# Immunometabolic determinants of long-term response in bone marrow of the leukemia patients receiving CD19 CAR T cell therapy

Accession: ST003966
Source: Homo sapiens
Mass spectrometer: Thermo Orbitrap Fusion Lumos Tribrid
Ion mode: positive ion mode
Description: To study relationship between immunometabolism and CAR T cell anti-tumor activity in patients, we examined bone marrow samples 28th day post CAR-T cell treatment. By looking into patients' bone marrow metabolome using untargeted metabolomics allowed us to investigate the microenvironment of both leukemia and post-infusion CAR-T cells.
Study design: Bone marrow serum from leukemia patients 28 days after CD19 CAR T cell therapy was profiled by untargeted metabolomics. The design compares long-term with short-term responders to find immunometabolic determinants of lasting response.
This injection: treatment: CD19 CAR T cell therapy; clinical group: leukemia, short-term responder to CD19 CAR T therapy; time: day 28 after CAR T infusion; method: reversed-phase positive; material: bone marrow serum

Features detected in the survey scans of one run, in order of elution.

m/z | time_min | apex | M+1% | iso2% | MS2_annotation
116.9663 | 3.67 | 6.6e6 | - | - |
116.9661 | 4.01 | 8.1e6 | - | - |
121.0841 | 4.04 | 1.0e7 | - | - |
120.0807 | 4.04 | 6.9e6 | - | - |
120.0808 | 4.07 | 1.5e7 | - | - |
116.9662 | 4.15 | 8.6e6 | - | - |
121.0842 | 4.17 | 1.0e8 | 0 | - |
167.0895 | 4.19 | 2.2e8 | 8 | - |
166.0865 | 4.19 | 1.6e8 | - | - |
121.0840 | 4.20 | 1.3e8 | 0 | - |
120.0808 | 4.20 | 9.8e7 | - | - |
122.0873 | 4.20 | 1.0e7 | 3 | - |
121.0842 | 4.24 | 5.1e7 | - | - |
120.0809 | 4.27 | 1.9e7 | - | - |
116.9661 | 4.33 | 8.0e6 | - | - |
116.9661 | 4.37 | 8.8e6 | - | - |
371.1013 | 4.71 | 2.1e7 | 32 | - |
355.0700 | 4.71 | 6.5e6 | - | - |
116.9661 | 4.78 | 9.0e6 | - | - |
158.9613 | 5.03 | 5.7e6 | - | - |
139.9822 | 5.07 | 3.0e7 | - | - |
142.0862 | 5.36 | 3.1e7 | 7 | - |
187.1078 | 5.36 | 2.0e7 | 9 | - | C8H15N2O3+
209.0897 | 5.36 | 1.5e7 | 8 | - | C8H14N2NaO3+
170.0812 | 5.36 | 1.0e7 | 9 | - | C8H12NO3+
114.0913 | 5.36 | 7.0e6 | 7 | - |
122.0964 | 5.37 | 5.8e6 | 8 | - |
290.1601 | 5.42 | 8.0e6 | 14 | - | CAR 6:1;O2, C13H23NO6 [M+H]+
204.0866 | 5.45 | 2.2e7 | 9 | 1 | C8H14NO5+
186.0761 | 5.45 | 9.2e6 | 8 | - | C8H12NO4+
226.0687 | 5.45 | 7.0e6 | 10 | - | C8H13NNaO5+
169.0971 | 5.54 | 8.4e6 | 7 | - |
453.1619 | 5.64 | 8.0e6 | 19 | 4 | C19H25N4O9+
124.0757 | 5.72 | 9.9e6 | 7 | - | C7H10NO+
188.0706 | 5.76 | 3.1e8 | 12 | 1 |
205.0971 | 5.76 | 1.8e8 | 12 | 1 | Tryptophan, C11H12N2O2 [M+H]+
146.0599 | 5.76 | 2.5e7 | 10 | - | C9H8NO+
144.0807 | 5.76 | 1.7e7 | 10 | - | C10H10N+
118.0650 | 5.76 | 1.3e7 | 9 | - | C8H8N+
159.0916 | 5.76 | 1.1e7 | 10 | - |
132.0807 | 5.76 | 7.1e6 | 9 | - | C9H10N+
170.0599 | 5.76 | 6.9e6 | 13 | - |
185.1286 | 5.80 | 9.1e6 | 10 | - |
137.0961 | 5.88 | 1.1e7 | 9 | - | C9H13O+
172.1333 | 5.89 | 6.2e8 | 10 | - | gabapentin, C9H17NO2 [M+H]+
154.1227 | 5.89 | 1.0e8 | 10 | - | C9H16NO+
119.0855 | 5.89 | 6.4e6 | 11 | - |
188.0918 | 5.90 | 6.8e6 | 8 | - | C8H14NO4+
307.1404 | 5.91 | 1.0e7 | 14 | - | C14H19N4O4+
143.0620 | 5.96 | 3.9e7 | 7 | - |
126.0920 | 5.97 | 6.7e8 | 0 | - | C7H12NO+
193.0958 | 5.97 | 1.4e8 | 9 | - |
171.1137 | 5.97 | 1.3e8 | 8 | - | Levetiracetam, C8H14N2O2 [M+H]+
154.0871 | 5.97 | 1.3e8 | 9 | - | C8H12NO2+
127.0950 | 5.97 | 5.2e7 | 3 | - |
275.1406 | 5.97 | 2.2e7 | 24 | - |
279.0469 | 5.97 | 1.9e7 | 9 | 7 |
198.0735 | 5.97 | 6.2e6 | 16 | - |
363.2023 | 5.97 | 6.2e6 | 19 | - |
449.1536 | 5.97 | 6.0e6 | 25 | 6 |
190.0874 | 5.98 | 8.4e6 | 16 | - |
467.1778 | 6.02 | 7.7e6 | 24 | 4 | C20H27N4O9+
139.9822 | 6.04 | 1.4e7 | - | - |
453.2458 | 6.05 | 1.5e7 | 47 | - |
114.0913 | 6.13 | 1.0e7 | 7 | - |
130.1590 | 6.14 | 8.2e6 | - | - |
247.1442 | 6.15 | 1.1e7 | 16 | - | Hypaphorine, C14H18N2O2 [M+H]+
188.0707 | 6.15 | 5.6e6 | 11 | - |
300.1015 | 6.17 | 1.0e7 | 13 | 5 | C12H18N3O4S+
291.1454 | 6.22 | 2.1e8 | 14 | 1 |
572.9125 | 6.25 | 6.8e6 | - | - |
572.7121 | 6.25 | 6.8e6 | 4 | - |
362.1511 | 6.27 | 9.5e7 | 19 | 2 | Levofloxacin, C18H20FN3O4 [M+H]+
603.7913 | 6.32 | 1.1e8 | 63 | - |
675.8175 | 6.33 | 1.7e7 | 68 | - |
510.7590 | 6.34 | 3.6e7 | 54 | - |
632.3018 | 6.34 | 8.3e6 | 64 | - |
733.3310 | 6.40 | 1.4e8 | 73 | - |
235.1811 | 6.41 | 1.4e9 | 15 | 1 | C14H23N2O+
236.1782 | 6.42 | 8.3e6 | - | - |
265.1183 | 6.43 | 8.1e6 | 15 | - | Phenylacetylglutamine, C13H16N2O4 [M+H]+
172.0968 | 6.45 | 5.4e7 | 9 | - | Levetiracetam acid, C8H13NO3 [M+H]+
126.0913 | 6.45 | 4.6e7 | 8 | - | C7H12NO+
194.0788 | 6.45 | 6.0e6 | - | - |
808.8329 | 6.50 | 5.4e7 | 77 | - |
539.5580 | 6.50 | 6.2e6 | 78 | - |
773.3140 | 6.53 | 1.3e7 | 78 | - |
279.1702 | 6.55 | 5.8e6 | 17 | - |
430.0915 | 6.56 | 1.9e7 | 18 | 3 |
254.0594 | 6.56 | 1.2e7 | 11 | 5 | C10H12N3O3S+
702.5116 | 6.58 | 1.4e7 | - | - |
702.3447 | 6.58 | 1.0e7 | 111 | - |
702.8456 | 6.58 | 7.9e6 | - | - |
842.8118 | 6.58 | 6.9e6 | - | - |
843.0123 | 6.58 | 6.3e6 | 4 | - |
842.6116 | 6.58 | 5.7e6 | 23 | - |
402.1107 | 6.63 | 2.1e7 | 17 | 2 | C16H18F2N3O7+
312.0650 | 6.63 | 1.7e7 | 12 | 4 |
542.1490 | 6.65 | 1.2e7 | 26 | 5 |
313.1548 | 6.67 | 3.3e7 | 20 | 2 | C18H20N2O3 [M+H]+
264.1595 | 6.69 | 8.5e6 | 16 | 2 | C15H22NO3+
240.1807 | 6.71 | 6.7e6 | 11 | - | C10H26NO5+
663.2680 | 7.04 | 1.7e7 | 65 | - |
698.7863 | 7.11 | 3.7e7 | 72 | - |
226.0791 | 7.15 | 4.0e8 | 11 | - |
286.2013 | 7.16 | 2.0e7 | 16 | - | CAR 8:1, C15H27NO4 [M+H]+
526.1543 | 7.18 | 8.0e6 | 23 | - |
619.7518 | 7.22 | 3.6e7 | 63 | - |
1238.4944 | 7.22 | 1.3e7 | 67 | 27 |
254.0600 | 7.24 | 6.1e8 | 11 | 4 | C10H12N3O3S+
186.2217 | 7.24 | 6.4e7 | 13 | - | Tributylamine, C12H27N [M+H]+
529.0932 | 7.24 | 6.4e6 | 24 | - | C20H22N6NaO6S2+
276.0413 | 7.25 | 6.3e7 | 10 | 4 | C10H11N3NaO3S+
589.3019 | 7.25 | 8.3e6 | 35 | - | C33H41N4O6+
202.2165 | 7.33 | 9.8e6 | 12 | - |
224.0632 | 7.34 | 1.7e8 | 10 | - |
514.1541 | 7.37 | 1.1e7 | 27 | - |
384.0824 | 7.38 | 1.0e8 | 17 | 5 | Pantoprazole, C16H15F2N3O4S [M+H]+
200.0376 | 7.38 | 1.4e7 | - | - |
163.1329 | 7.38 | 6.9e6 | - | - |
138.0549 | 7.38 | 5.6e6 | - | - | C7H8NO2+
296.0702 | 7.38 | 3.8e8 | 12 | 4 | C12H14N3O4S+
318.0520 | 7.38 | 2.0e7 | - | - |
882.3552 | 7.46 | 8.5e6 | - | - |
836.0216 | 7.46 | 7.5e6 | - | - |
934.2594 | 7.46 | 7.4e6 | - | - |
934.3176 | 7.46 | 6.9e6 | - | - |
882.2992 | 7.46 | 6.3e6 | - | - |
794.1712 | 7.46 | 6.2e6 | - | - |
934.1989 | 7.46 | 6.1e6 | - | - |
882.1884 | 7.46 | 5.9e6 | 84 | - |
992.7124 | 7.46 | 5.8e6 | - | - |
934.1406 | 7.46 | 5.8e6 | - | - |
992.3981 | 7.46 | 5.8e6 | - | - |
310.2016 | 7.50 | 7.7e6 | - | - | CAR 10:3, C17H27NO4 [M+H]+
829.6979 | 7.52 | 3.0e7 | - | - |
737.6210 | 7.52 | 2.4e7 | - | - |
737.5098 | 7.52 | 1.8e7 | 94 | - |
948.6545 | 7.52 | 7.1e6 | - | - |
829.8230 | 7.53 | 2.8e7 | - | - |
829.5725 | 7.53 | 2.4e7 | 70 | - |
829.9483 | 7.53 | 2.2e7 | - | - |
948.0816 | 7.53 | 1.8e7 | - | - |
948.2251 | 7.53 | 1.7e7 | - | - |
947.9389 | 7.53 | 1.5e7 | - | - |
737.9552 | 7.53 | 1.4e7 | - | - |
829.4472 | 7.53 | 1.3e7 | 19 | - |
948.3679 | 7.53 | 1.3e7 | - | - |
663.9594 | 7.53 | 1.1e7 | - | - |
737.3986 | 7.53 | 1.1e7 | 200 | - |
664.0599 | 7.53 | 1.1e7 | - | - |
830.1987 | 7.53 | 9.8e6 | - | - |
948.5112 | 7.53 | 8.9e6 | - | - |
664.1602 | 7.53 | 8.2e6 | - | - |
947.7952 | 7.53 | 8.0e6 | 47 | - |
663.8594 | 7.53 | 7.2e6 | 50 | - |
804.9352 | 7.53 | 7.2e6 | - | - |
382.1124 | 7.53 | 7.9e6 | - | - |
1178.5661 | 7.54 | 8.0e7 | 3 | - |
1178.4409 | 7.54 | 7.7e7 | 9 | - |
1178.6912 | 7.54 | 7.5e7 | 2 | - |
1178.3157 | 7.54 | 5.8e7 | 107 | - |
1178.9421 | 7.54 | 4.4e7 | - | - |
1047.6150 | 7.54 | 4.1e7 | 5 | - |
1179.0670 | 7.54 | 3.4e7 | - | - |
1178.1903 | 7.54 | 3.3e7 | 59 | - |
1047.9486 | 7.54 | 3.2e7 | - | - |
1047.5035 | 7.54 | 2.8e7 | 160 | - |
1346.6455 | 7.54 | 2.3e7 | 17 | - |
1346.7883 | 7.54 | 2.3e7 | - | - |
1347.0750 | 7.54 | 2.1e7 | - | - |
1346.9313 | 7.54 | 1.9e7 | - | - |
1047.3924 | 7.54 | 1.9e7 | 236 | - |
1347.2176 | 7.54 | 1.5e7 | - | - |
1346.5008 | 7.54 | 1.4e7 | 33 | - |
1178.0649 | 7.54 | 1.3e7 | - | - |
1346.3576 | 7.54 | 1.0e7 | 102 | - |
1047.2809 | 7.54 | 1.0e7 | 103 | - |
178.2892 | 7.54 | 7.8e6 | - | - |
1096.2863 | 7.54 | 7.7e6 | 71 | - |
1096.4123 | 7.54 | 7.7e6 | - | - |
942.9550 | 7.54 | 6.9e6 | 60 | - |
942.8545 | 7.54 | 6.6e6 | - | - |
943.0551 | 7.54 | 6.5e6 | - | - |
1096.5375 | 7.54 | 6.3e6 | - | - |
1346.2143 | 7.54 | 5.7e6 | - | - |
1214.7022 | 7.56 | 4.7e7 | 131 | - |
1215.4531 | 7.56 | 2.9e7 | - | - |
1079.9587 | 7.56 | 2.8e7 | - | - |
1388.5160 | 7.56 | 2.2e7 | - | - |
1388.3722 | 7.56 | 1.9e7 | - | - |
1388.6591 | 7.56 | 1.7e7 | - | - |
1388.2293 | 7.56 | 1.6e7 | 29 | - |
1388.8019 | 7.56 | 1.3e7 | - | - |
1080.6257 | 7.56 | 6.7e6 | - | - |
972.2640 | 7.56 | 6.3e6 | - | - |
1215.0775 | 7.56 | 6.8e7 | - | - |
1214.9524 | 7.56 | 6.5e7 | 5 | - |
1214.8270 | 7.56 | 5.9e7 | 78 | - |
1214.5767 | 7.56 | 2.7e7 | 81 | - |
1080.2925 | 7.56 | 1.9e7 | - | - |
1079.8477 | 7.56 | 1.7e7 | 150 | - |
1388.0849 | 7.56 | 1.4e7 | 29 | - |
1214.4506 | 7.56 | 1.0e7 | - | - |
1079.7364 | 7.56 | 1.0e7 | 263 | - |
972.1640 | 7.56 | 7.6e6 | - | - |
1387.9417 | 7.56 | 7.2e6 | 98 | - |
972.0637 | 7.56 | 6.9e6 | - | - |
366.1171 | 7.67 | 3.3e7 | 15 | - |
224.0632 | 7.67 | 8.2e6 | - | - |
1274.4922 | 7.76 | 5.5e7 | 6 | - |
1274.6356 | 7.76 | 5.2e7 | 3 | 2 |
1274.2062 | 7.76 | 4.3e7 | 22 | - |
1115.1817 | 7.76 | 3.5e7 | 7 | - |
1115.0568 | 7.76 | 2.9e7 | 94 | - |
1114.8055 | 7.76 | 6.2e6 | - | - |
1274.3495 | 7.77 | 5.2e7 | 11 | - |
1115.3072 | 7.77 | 4.1e7 | 3 | - |
1274.7788 | 7.77 | 3.9e7 | 2 | 2 |
1274.9216 | 7.77 | 2.7e7 | - | - |
1274.0631 | 7.77 | 2.3e7 | 61 | - |
1115.6828 | 7.77 | 1.8e7 | - | - |
1114.9313 | 7.77 | 1.7e7 | 212 | - |
1115.8078 | 7.77 | 1.2e7 | - | - |
1273.9197 | 7.77 | 9.4e6 | - | - |
1173.0140 | 7.80 | 6.3e6 | - | - |
1104.1887 | 7.83 | 7.3e6 | - | - |
1104.4397 | 7.83 | 7.0e6 | - | - |
981.7249 | 7.83 | 6.4e6 | - | - |
1104.3139 | 7.83 | 5.7e6 | - | - |
400.0774 | 7.84 | 1.2e8 | 18 | - |
585.2711 | 7.85 | 2.5e7 | 41 | - |
1109.0623 | 7.85 | 1.4e7 | 104 | - |
986.0575 | 7.85 | 1.1e7 | 102 | - |
851.9033 | 7.85 | 6.8e6 | - | - |
1267.6425 | 7.85 | 6.0e6 | - | - |
1267.4978 | 7.85 | 5.9e6 | - | - |
1109.3135 | 7.86 | 1.8e7 | - | - |
1109.4391 | 7.86 | 1.8e7 | - | - |
1109.1865 | 7.86 | 1.8e7 | - | - |
178.2897 | 7.86 | 1.6e7 | - | - |
985.9456 | 7.86 | 1.0e7 | 101 | - |
1109.6887 | 7.86 | 1.0e7 | - | - |
985.8314 | 7.86 | 7.5e6 | 172 | - |
1109.8144 | 7.86 | 7.1e6 | - | - |
1122.4429 | 7.87 | 1.1e7 | - | - |
178.2864 | 7.87 | 9.8e6 | - | - |
1122.3171 | 7.87 | 9.8e6 | - | - |
881.6495 | 7.87 | 5.7e6 | 165 | - |
1102.1863 | 7.88 | 1.6e8 | - | - |
1102.0614 | 7.88 | 1.4e8 | - | - |
1101.9361 | 7.88 | 1.0e8 | 109 | - |
979.7220 | 7.88 | 9.5e7 | - | - |
1102.5621 | 7.88 | 7.5e7 | - | - |
1101.8110 | 7.88 | 6.8e7 | 203 | - |
980.0562 | 7.88 | 6.6e7 | - | - |
979.6110 | 7.88 | 6.4e7 | 117 | - |
1259.6405 | 7.88 | 6.2e7 | - | - |
1259.3546 | 7.88 | 6.0e7 | - | - |
1259.2115 | 7.88 | 4.6e7 | 28 | - |
979.4995 | 7.88 | 3.8e7 | 206 | - |
1259.0683 | 7.88 | 2.8e7 | 69 | - |
1101.6856 | 7.88 | 2.4e7 | - | - |
1086.3046 | 7.88 | 2.0e7 | - | - |
980.3895 | 7.88 | 1.4e7 | 22 | - |
881.8502 | 7.88 | 1.4e7 | - | - |
1085.9284 | 7.88 | 1.3e7 | 117 | - |
881.9511 | 7.88 | 1.3e7 | - | - |
1469.0782 | 7.88 | 1.0e7 | - | - |
1469.5787 | 7.88 | 8.0e6 | - | - |
1101.5595 | 7.88 | 7.9e6 | - | - |
965.4945 | 7.88 | 7.8e6 | - | - |
1107.1865 | 7.88 | 7.2e6 | - | - |
965.3839 | 7.88 | 6.8e6 | - | - |
1122.1908 | 7.88 | 6.5e6 | 95 | - |
1241.4899 | 7.88 | 5.8e6 | - | - |
1103.9383 | 7.88 | 5.7e6 | - | - |
1122.8167 | 7.88 | 5.7e6 | - | - |
1259.4977 | 7.89 | 6.7e7 | 7 | - |
1259.7840 | 7.89 | 5.0e7 | - | - |
1102.6872 | 7.89 | 4.8e7 | - | - |
1259.9264 | 7.89 | 3.8e7 | - | - |
1086.0542 | 7.89 | 1.5e7 | 70 | - |
1258.9235 | 7.89 | 1.3e7 | - | - |
1241.0600 | 7.89 | 1.1e7 | - | - |
1468.9102 | 7.89 | 1.1e7 | 41 | - |
1469.2450 | 7.89 | 9.4e6 | - | - |
1241.2038 | 7.89 | 9.1e6 | - | - |
1469.4123 | 7.89 | 8.9e6 | - | - |
1241.3469 | 7.89 | 8.3e6 | - | - |
881.7501 | 7.89 | 6.9e6 | 137 | - |
1469.7463 | 7.89 | 6.8e6 | - | - |
1122.5674 | 7.89 | 6.7e6 | - | - |
1085.8041 | 7.89 | 6.5e6 | 65 | - |
1240.9150 | 7.89 | 5.8e6 | - | - |
1086.1798 | 7.90 | 1.6e7 | - | - |
882.0512 | 7.90 | 1.2e7 | - | - |
979.3875 | 7.90 | 1.1e7 | - | - |
965.7172 | 7.91 | 6.3e6 | - | - |
366.1174 | 7.92 | 9.0e6 | - | - |
1160.7975 | 8.05 | 6.0e6 | - | - |
1159.5970 | 8.06 | 3.7e7 | 8 | - |
1023.2330 | 8.06 | 3.7e7 | - | - |
1087.3104 | 8.06 | 3.5e7 | 15 | - |
1242.4250 | 8.06 | 3.0e7 | - | - |
1159.6639 | 8.06 | 3.0e7 | 8 | - |
1242.2818 | 8.06 | 2.8e7 | 8 | - |
1159.4630 | 8.06 | 2.7e7 | - | - |
1242.4979 | 8.06 | 2.7e7 | 14 | - |
1159.3964 | 8.06 | 2.1e7 | 150 | - |
966.4439 | 8.06 | 2.0e7 | - | - |
1159.8643 | 8.06 | 2.0e7 | - | - |
966.5542 | 8.06 | 1.9e7 | - | - |
1242.7116 | 8.06 | 1.5e7 | - | - |
966.4991 | 8.06 | 1.5e7 | - | - |
1023.5877 | 8.06 | 1.2e7 | - | - |
1159.9985 | 8.06 | 1.2e7 | - | - |
1023.0557 | 8.06 | 1.1e7 | - | - |
1448.9924 | 8.06 | 1.1e7 | - | - |
1087.5614 | 8.06 | 1.1e7 | - | - |
1087.4994 | 8.06 | 1.1e7 | 22 | - |
966.2759 | 8.06 | 1.0e7 | 118 | - |
966.8331 | 8.06 | 1.0e7 | - | - |
966.7220 | 8.06 | 9.7e6 | - | - |
1337.9946 | 8.06 | 9.5e6 | - | - |
1023.6476 | 8.06 | 9.0e6 | - | - |
915.6840 | 8.06 | 8.9e6 | - | - |
1241.9943 | 8.06 | 8.2e6 | 47 | - |
1089.6860 | 8.06 | 7.4e6 | - | - |
1337.6847 | 8.06 | 7.3e6 | - | - |
915.7376 | 8.06 | 7.1e6 | - | - |
1079.0574 | 8.06 | 6.7e6 | - | - |
915.8429 | 8.06 | 6.5e6 | - | - |
915.7889 | 8.06 | 6.1e6 | - | - |
1448.8246 | 8.06 | 5.9e6 | 170 | - |
1023.3512 | 8.07 | 3.0e7 | 8 | - |
1023.1744 | 8.07 | 2.9e7 | - | - |
1087.1852 | 8.07 | 2.8e7 | - | - |
1087.3735 | 8.07 | 2.6e7 | 17 | - |
1087.2473 | 8.07 | 2.5e7 | - | - |
1242.2102 | 8.07 | 2.4e7 | - | - |
1159.5300 | 8.07 | 2.3e7 | - | - |
1087.0595 | 8.07 | 2.3e7 | 10 | - |
1086.9969 | 8.07 | 2.1e7 | - | - |
1023.4688 | 8.07 | 2.0e7 | - | - |
1242.3529 | 8.07 | 1.8e7 | - | - |
1023.1148 | 8.07 | 1.5e7 | - | - |
966.3877 | 8.07 | 1.5e7 | - | - |
1242.0661 | 8.07 | 1.5e7 | 85 | - |
1015.7037 | 8.07 | 1.3e7 | - | - |
178.2887 | 8.07 | 1.2e7 | - | - |
1086.9344 | 8.07 | 1.2e7 | 176 | - |
1159.9303 | 8.07 | 1.2e7 | 21 | - |
1449.3262 | 8.07 | 1.2e7 | - | - |
1337.7639 | 8.07 | 1.1e7 | - | - |
1079.1186 | 8.07 | 9.9e6 | - | - |
1159.2629 | 8.07 | 9.7e6 | - | - |
915.6301 | 8.07 | 8.6e6 | - | - |
1449.4112 | 8.07 | 8.2e6 | - | - |
1449.0757 | 8.07 | 8.2e6 | 109 | - |
1150.9246 | 8.07 | 6.9e6 | - | - |
1151.1280 | 8.07 | 6.9e6 | - | - |
1022.9983 | 8.07 | 6.7e6 | - | - |
1151.2608 | 8.07 | 6.6e6 | - | - |
1079.3079 | 8.07 | 5.9e6 | - | - |
966.7770 | 8.07 | 5.8e6 | - | - |
1449.6620 | 8.07 | 5.7e6 | - | - |
1242.7833 | 8.07 | 5.6e6 | 58 | - |
1087.1223 | 8.08 | 3.2e7 | - | - |
1023.2920 | 8.08 | 2.3e7 | - | - |
1159.7969 | 8.08 | 2.1e7 | - | - |
1023.4104 | 8.08 | 2.0e7 | 22 | - |
1242.1377 | 8.08 | 1.9e7 | - | - |
966.3316 | 8.08 | 1.5e7 | 97 | - |
1023.5285 | 8.08 | 1.5e7 | - | - |
1337.9175 | 8.08 | 9.6e6 | - | - |
1079.1826 | 8.08 | 8.5e6 | - | - |
1160.1330 | 8.08 | 8.1e6 | - | - |
1151.1941 | 8.08 | 8.0e6 | - | - |
1015.8203 | 8.08 | 7.7e6 | - | - |
1079.2445 | 8.08 | 7.5e6 | - | - |
1151.0619 | 8.08 | 6.9e6 | - | - |
1015.5832 | 8.08 | 6.9e6 | - | - |
915.5783 | 8.08 | 6.5e6 | - | - |
1233.2766 | 8.08 | 6.5e6 | - | - |
1233.0623 | 8.08 | 6.2e6 | - | - |
1233.1350 | 8.08 | 6.1e6 | - | - |
1087.6247 | 8.08 | 6.0e6 | - | - |
1242.6393 | 8.09 | 1.2e7 | - | - |
1159.3292 | 8.09 | 1.2e7 | - | - |
1337.8396 | 8.09 | 9.1e6 | - | - |
316.2485 | 8.11 | 9.8e6 | - | - | CAR 10:0, C17H33NO4 [M+H]+
226.1803 | 8.20 | 6.3e6 | - | - | C13H24NO2+
274.2741 | 8.32 | 1.6e7 | 17 | - | C16H36NO2+
350.1224 | 8.43 | 5.7e8 | 17 | 1 |
281.0896 | 8.43 | 4.7e7 | 15 | - |
224.0632 | 8.43 | 1.2e7 | 11 | - |
368.2795 | 8.51 | 5.8e6 | - | - | C21H38NO4+
583.2551 | 8.52 | 2.2e7 | 38 | - |
522.3554 | 8.52 | 1.6e7 | 29 | - | LPC 18:1, C26H52NO7P [M+H]+
